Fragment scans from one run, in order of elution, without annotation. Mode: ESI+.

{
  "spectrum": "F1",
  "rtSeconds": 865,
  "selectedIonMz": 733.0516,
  "peaks": [[653.3025, 100], [501.1799, 95], [519.1995, 67], [502.1737, 34], [385.0883, 33], [654.3524, 29], [520.1742, 26], [386.0697, 21], [731.5347, 20], [517.1493, 10], [654.0919, 10], [655.2848, 8], [651.3520, 8], [518.1844, 7], [533.0060, 6], [516.2682, 6], [653.8215, 5], [386.9210, 5], [503.1793, 4], [649.0208, 4], [515.2001, 4], [635.2795, 3]]
}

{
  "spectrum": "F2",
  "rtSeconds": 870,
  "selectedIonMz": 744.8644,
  "peaks": [[663.3731, 100], [664.3643, 54], [607.2899, 11], [665.3287, 10], [608.3026, 5]]
}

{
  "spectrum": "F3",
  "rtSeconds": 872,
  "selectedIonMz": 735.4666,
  "peaks": [[655.4185, 100], [733.6539, 91], [653.2463, 83], [281.0842, 62], [371.3969, 62], [556.4283, 58], [402.9814, 58], [435.0387, 50], [453.0348, 49], [673.5843, 46], [393.0531, 45], [269.9901, 44], [700.1467, 39], [663.3355, 33], [652.8688, 32], [405.9594, 31], [554.4280, 27], [259.7095, 26], [426.3968, 23], [689.2726, 23], [455.3380, 23], [464.3961, 21]]
}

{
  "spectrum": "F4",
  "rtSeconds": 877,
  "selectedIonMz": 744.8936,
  "peaks": [[663.3828, 100], [664.3259, 35], [607.3284, 14], [608.2499, 8], [665.4705, 8], [664.5175, 4], [676.3964, 3]]
}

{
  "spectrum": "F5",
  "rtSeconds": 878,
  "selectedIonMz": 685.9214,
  "peaks": [[515.2363, 100], [654.0012, 78], [457.1467, 37], [652.5215, 32], [639.4594, 32], [489.1461, 31], [299.1467, 28], [621.2098, 27], [519.1463, 25], [435.1469, 23], [324.9282, 22], [529.1779, 20], [432.8967, 20], [405.9594, 17], [603.2082, 17], [431.1485, 15], [655.0560, 14], [652.9052, 13], [406.2206, 6], [650.5184, 6]]
}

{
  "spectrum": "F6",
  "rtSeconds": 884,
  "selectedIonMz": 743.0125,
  "peaks": [[663.4051, 100], [664.3868, 48], [607.3383, 15], [608.3284, 10], [665.3378, 10], [665.0089, 3]]
}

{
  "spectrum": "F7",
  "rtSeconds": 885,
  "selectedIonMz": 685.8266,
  "peaks": [[667.3315, 100], [433.0846, 56], [404.9592, 56], [584.2408, 42], [603.3030, 39], [669.3341, 37], [545.1473, 35], [667.6890, 34], [272.8341, 25], [666.7070, 24], [420.9590, 24], [321.0526, 23], [629.3032, 23], [378.2403, 22], [401.1479, 14], [546.3953, 14], [511.2500, 13]]
}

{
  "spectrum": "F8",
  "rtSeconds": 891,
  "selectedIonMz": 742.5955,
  "peaks": [[663.3599, 100], [664.3568, 42], [607.2949, 21], [608.2610, 9], [662.9002, 5], [515.2093, 3]]
}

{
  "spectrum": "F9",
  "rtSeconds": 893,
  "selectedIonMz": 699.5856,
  "peaks": [[654.3325, 100], [670.4281, 51], [312.1157, 50], [697.4832, 49], [471.2407, 37], [318.9905, 36], [653.1570, 35], [476.0849, 34], [388.9494, 29], [663.5841, 28], [426.1470, 27], [697.7635, 26], [339.9911, 26], [617.3659, 25], [420.2531, 25], [613.1776, 24], [640.3027, 20], [383.1156, 19], [653.5640, 19], [459.3342, 19], [447.2721, 18], [643.4288, 17]]
}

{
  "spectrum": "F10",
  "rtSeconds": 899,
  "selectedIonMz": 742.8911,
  "peaks": [[663.3718, 100], [664.3496, 28], [607.3231, 10], [663.7709, 6], [664.0322, 5], [741.1470, 4], [601.5851, 4], [723.6765, 3], [551.3278, 3], [608.4580, 3]]
}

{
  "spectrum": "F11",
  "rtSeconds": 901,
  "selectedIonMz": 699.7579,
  "peaks": [[635.3982, 100], [507.2015, 53], [455.1783, 51], [654.4006, 43], [365.1469, 42], [642.3655, 42], [635.1497, 38], [444.2355, 35], [641.4916, 35], [532.8032, 32], [653.1025, 32], [547.3662, 32], [445.1374, 30], [455.9593, 30], [653.7769, 30], [608.5217, 30], [615.2742, 30], [681.6484, 28], [390.0844, 27], [410.9904, 25], [388.9287, 25], [681.4964, 25]]
}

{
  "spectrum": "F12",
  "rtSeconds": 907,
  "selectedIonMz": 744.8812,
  "peaks": [[664.4165, 100], [667.3959, 86], [663.3489, 63], [447.0618, 42], [675.3137, 35], [489.2027, 29], [667.1500, 26], [479.1158, 25], [475.0529, 23], [334.0222, 22], [726.5529, 22], [314.8973, 19], [608.1798, 17], [463.2259, 16], [619.3343, 16], [665.4763, 16], [547.1132, 16], [396.9590, 15], [452.2404, 15], [501.1473, 14], [467.7097, 14], [683.0844, 12]]
}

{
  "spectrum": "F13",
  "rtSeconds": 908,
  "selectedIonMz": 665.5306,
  "peaks": [[663.5420, 100], [607.1655, 63], [608.2798, 48], [281.0844, 41], [385.1156, 33], [595.2716, 32], [333.8969, 31], [617.2717, 31], [553.1465, 26], [582.2726, 24], [408.0690, 21], [410.9592, 21], [649.4275, 20], [627.5515, 13], [609.6144, 11], [581.1537, 8], [203.8922, 8], [621.4249, 6], [584.1119, 5], [567.4241, 4]]
}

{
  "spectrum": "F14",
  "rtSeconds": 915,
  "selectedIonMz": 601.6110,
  "peaks": [[349.0058, 100], [248.0846, 81], [232.9910, 81], [349.9724, 67], [331.1475, 55], [299.1467, 49], [501.2408, 35], [346.1155, 35], [475.1467, 27], [319.1149, 15], [339.0500, 12], [319.9792, 6], [349.3132, 4], [555.0521, 4]]
}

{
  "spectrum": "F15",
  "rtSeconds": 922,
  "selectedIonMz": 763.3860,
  "peaks": [[529.2557, 100], [681.2877, 96], [547.2737, 73], [682.3765, 48], [413.1809, 38], [530.2469, 36], [548.2303, 32], [681.5236, 16], [680.8235, 11], [663.4156, 9], [414.2409, 8], [561.1899, 8], [545.2291, 7], [683.3064, 7], [531.2997, 7], [760.4384, 6], [543.2905, 5], [549.2977, 4], [397.1306, 4], [546.2413, 4], [682.9878, 4], [546.5768, 3]]
}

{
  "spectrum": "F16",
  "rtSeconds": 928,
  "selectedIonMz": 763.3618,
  "peaks": [[682.3279, 100], [413.0864, 38], [530.2184, 38], [751.3038, 34], [682.0514, 32], [529.1576, 30], [683.4792, 25], [549.2581, 24], [414.0187, 23], [548.2139, 20], [283.0219, 19], [328.9593, 18], [547.9615, 16], [657.5851, 15], [745.3039, 15], [681.1191, 14], [461.2716, 11], [687.4600, 10], [529.8799, 8], [725.3972, 7], [647.2414, 6], [436.9453, 6]]
}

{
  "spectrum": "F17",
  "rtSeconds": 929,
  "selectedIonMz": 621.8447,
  "peaks": [[395.1155, 100], [575.1467, 71], [487.1474, 62], [343.0843, 55], [360.9594, 55], [458.0531, 54], [447.1468, 51], [541.2103, 48], [457.1350, 45], [584.4283, 40], [394.0219, 33], [602.4603, 33], [540.3345, 32], [214.8340, 31], [467.0002, 29], [560.3037, 28], [367.2711, 22], [226.9265, 19], [321.1455, 18], [456.9351, 16], [459.1140, 14], [461.2933, 4]]
}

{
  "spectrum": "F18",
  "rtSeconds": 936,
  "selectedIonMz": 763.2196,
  "peaks": [[682.2361, 100], [621.3887, 89], [660.9735, 64], [682.0424, 51], [399.2536, 48], [697.1804, 46], [745.5250, 42], [663.8683, 42], [719.4641, 41], [529.1779, 39], [683.0792, 39], [682.3947, 36], [719.2419, 35], [647.3342, 33], [506.0533, 32], [506.8967, 31], [703.3655, 30], [761.5842, 28], [413.2405, 25], [546.5527, 24], [734.4285, 22], [664.3367, 20]]
}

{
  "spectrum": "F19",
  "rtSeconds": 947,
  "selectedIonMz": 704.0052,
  "peaks": [[569.3455, 100], [623.3195, 95], [621.2919, 90], [418.9616, 69], [570.2705, 69], [603.0851, 28], [621.7159, 24], [446.1470, 18], [581.3967, 18], [622.2550, 16], [419.8966, 16], [525.3040, 14], [563.4279, 13], [284.7407, 13], [687.4279, 11], [242.9275, 7], [605.9257, 5], [449.0199, 5]]
}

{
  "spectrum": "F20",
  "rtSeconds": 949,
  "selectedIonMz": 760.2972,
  "peaks": [[681.3603, 100], [682.3264, 36], [758.5565, 13], [664.3537, 5], [561.1990, 4]]
}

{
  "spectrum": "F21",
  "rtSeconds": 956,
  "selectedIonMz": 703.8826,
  "peaks": [[620.3519, 100], [379.0241, 63], [498.0844, 60], [569.2880, 54], [460.0220, 53], [517.2408, 53], [557.3351, 51], [451.0218, 45], [685.3977, 33], [622.2709, 33], [520.1171, 30], [267.1160, 30], [687.4279, 28], [418.8661, 25], [419.0596, 23], [282.0840, 22], [676.4961, 21], [397.1463, 21], [621.1868, 20], [298.1769, 19], [680.4396, 17], [401.0204, 15]]
}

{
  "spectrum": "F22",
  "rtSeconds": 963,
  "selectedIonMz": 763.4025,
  "peaks": [[682.3536, 100], [282.1469, 47], [683.1689, 41], [681.9809, 32], [761.4907, 28], [681.4283, 28], [491.2717, 27], [482.1782, 26], [560.5526, 19], [307.1478, 17], [351.0846, 17], [594.3007, 16], [718.4907, 14], [682.9599, 13], [297.0839, 13], [507.2406, 12], [528.5536, 12], [717.3364, 12], [709.9286, 10], [407.9588, 10], [480.2704, 10], [683.4134, 7]]
}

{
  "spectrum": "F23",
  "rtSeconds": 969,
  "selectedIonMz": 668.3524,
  "peaks": [[586.3497, 100], [587.3485, 87], [588.2882, 15]]
}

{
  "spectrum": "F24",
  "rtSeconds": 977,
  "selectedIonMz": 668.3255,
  "peaks": [[587.3359, 100], [586.3756, 34], [586.0856, 20], [650.4278, 18], [324.0845, 13], [650.7105, 13], [434.9593, 13], [648.6154, 13], [589.3655, 12], [588.2784, 11], [554.9282, 11], [392.0527, 10], [588.0599, 10], [577.3028, 10], [425.0847, 10], [649.6158, 9], [457.2714, 8], [588.4635, 7], [376.1469, 6], [597.2695, 4], [622.3650, 4], [584.4886, 4]]
}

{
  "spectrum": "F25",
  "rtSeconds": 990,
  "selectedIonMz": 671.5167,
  "peaks": [[585.3326, 100], [567.3011, 76], [586.3174, 27], [627.3637, 22], [611.3861, 21], [568.3857, 21], [569.2264, 20], [541.3035, 13], [628.6432, 11], [628.2888, 10], [629.5491, 9], [669.6353, 9], [612.4123, 8], [555.2050, 6], [555.3650, 6], [517.2476, 5], [628.4438, 5], [627.4855, 5], [669.3971, 4], [589.3685, 4], [284.0849, 4], [257.1151, 4]]
}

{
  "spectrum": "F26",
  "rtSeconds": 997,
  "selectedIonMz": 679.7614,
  "peaks": [[425.0602, 100], [367.0533, 37], [453.3393, 35], [663.4281, 31], [425.3645, 25], [660.4332, 24], [426.0842, 18], [596.4849, 17], [484.2096, 14], [428.2114, 12], [384.9913, 11], [539.3027, 8], [340.0529, 8], [631.3953, 7], [661.1914, 7], [597.3024, 6], [599.1774, 5], [399.0833, 5], [514.0521, 4]]
}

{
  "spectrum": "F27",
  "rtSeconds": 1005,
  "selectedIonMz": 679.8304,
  "peaks": [[425.1261, 100], [421.9908, 22], [399.1778, 21], [532.3353, 19], [426.1723, 17], [661.2717, 17], [644.4631, 17], [348.0841, 14], [509.0529, 14], [186.9276, 13], [595.4135, 11], [483.4586, 9], [385.1814, 9], [414.9907, 9], [608.1490, 9], [463.2018, 9], [377.9580, 8], [227.9893, 8], [282.1768, 8], [303.0826, 7], [663.5847, 6], [384.9866, 5]]
}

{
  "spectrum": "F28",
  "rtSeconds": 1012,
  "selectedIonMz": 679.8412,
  "peaks": [[632.3706, 100], [597.2095, 49], [678.2405, 47], [219.0531, 46], [632.1793, 45], [662.4286, 33], [661.3041, 30], [647.3064, 26], [595.8969, 23], [425.2440, 21], [596.2758, 18], [564.4902, 15], [663.2078, 11], [424.9587, 10], [649.3967, 10], [327.0162, 6]]
}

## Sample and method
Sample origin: Fungi
MS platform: amaZon X
Preparation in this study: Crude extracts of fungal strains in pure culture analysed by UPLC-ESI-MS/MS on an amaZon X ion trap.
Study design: Crude extracts of many fungal strains isolated from plant root endosphere were profiled by UPLC-ESI-MS/MS for chemotaxonomy. Each run is a different strain in pure culture.
Material: crude extract of pure fungal culture
Method: UPLC-ESI-MS/MS, amaZon X
Setting: root endosphere isolate
Dataset: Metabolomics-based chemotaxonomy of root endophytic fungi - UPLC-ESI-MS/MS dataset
